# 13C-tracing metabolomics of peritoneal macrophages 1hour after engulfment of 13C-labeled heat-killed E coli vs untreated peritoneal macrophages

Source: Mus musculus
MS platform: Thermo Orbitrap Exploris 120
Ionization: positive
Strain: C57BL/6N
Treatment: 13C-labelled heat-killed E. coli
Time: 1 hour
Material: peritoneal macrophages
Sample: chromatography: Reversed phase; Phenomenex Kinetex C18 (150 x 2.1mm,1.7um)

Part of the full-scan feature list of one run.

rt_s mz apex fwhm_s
122 481.311 2.1e5 3
122 500.379 8.9e4 2
122 505.335 8.0e4 2
122 778.538 6.6e4 2
122 258.279 1.0e6 2
122 191.164 1.8e5 2
122 242.284 1.3e5 4
122 155.143 1.1e5 6
122 155.994 8.8e4 4
122 193.159 8.4e4 1
122 239.128 6.4e4 2
122 133.101 6.2e4 2
122 153.127 5.9e4 2
123 302.305 1.1e6 1
123 272.258 5.6e5 2
123 754.538 5.0e5 19
123 706.596 3.7e5 15
123 442.353 2.3e5 1
123 272.295 1.1e5 4
123 495.326 1.0e5 1
123 666.399 9.8e4 9
123 173.154 7.7e4 2
123 223.169 7.3e4 5
123 798.627 6.4e4 6
123 408.349 6.4e4 5
123 82.048 5.9e4 2
123 398.327 9.3e5 1
123 255.159 3.3e5 2
123 223.064 1.6e5 1
123 666.435 8.3e4 2
123 474.270 7.6e4 2
123 135.081 1.4e5 2
123 664.456 1.0e5 8
123 626.258 1.0e5 3
123 252.269 1.0e5 1
123 237.149 6.8e4 2
123 279.093 1.2e6 2
123 705.589 7.0e5 2
123 720.555 3.5e5 21
123 755.541 2.2e5 17
123 717.591 1.5e5 19
123 479.225 1.3e5 3
123 624.351 8.4e4 10
123 774.542 5.8e4 4
124 466.329 1.1e6 3
124 151.075 5.2e5 2
124 301.075 3.6e5 2
124 811.670 2.5e5 22
124 386.327 2.3e5 2
124 316.343 2.1e5 1
124 816.704 1.2e5 26
124 177.164 9.5e4 1
124 335.306 9.2e4 7
124 809.652 9.0e4 32
124 712.612 8.9e4 15
124 680.450 8.6e4 3
124 527.297 8.4e4 7
124 195.174 8.4e4 1
124 169.159 8.3e4 5
124 742.573 7.6e4 15
124 758.606 7.2e4 5
124 123.080 6.8e4 2
124 333.204 6.7e4 11
124 424.342 1.3e6 2
124 814.689 9.1e5 29
124 203.201 4.1e5 2
124 793.594 2.2e5 13
124 277.216 2.0e5 2
124 213.600 2.0e5 2
124 215.164 1.9e5 2
124 703.544 1.9e5 5
124 385.167 1.8e5 2
124 730.539 1.7e5 25
124 185.190 1.6e5 2
124 185.117 1.3e5 1
124 504.309 1.3e5 13
124 707.598 1.2e5 14
124 81.619 1.2e5 24
124 375.212 9.4e4 1
124 388.342 9.3e4 1
124 530.324 9.3e4 5
124 708.545 8.7e4 10
124 700.528 8.5e4 4
124 181.122 8.4e4 6
124 213.185 8.2e4 3
124 750.624 8.2e4 11
124 676.455 7.7e4 4
124 760.643 6.8e4 7
124 87.625 6.1e4 18
124 354.932 5.8e4 2
124 706.539 6.6e5 18
124 415.212 4.8e5 2
124 480.345 4.1e5 2
124 804.554 3.0e5 12
124 788.672 2.5e5 24
124 192.138 2.1e5 2
124 348.274 1.1e5 1
124 175.112 1.1e5 1
124 165.091 9.9e4 2
124 139.112 8.5e4 4
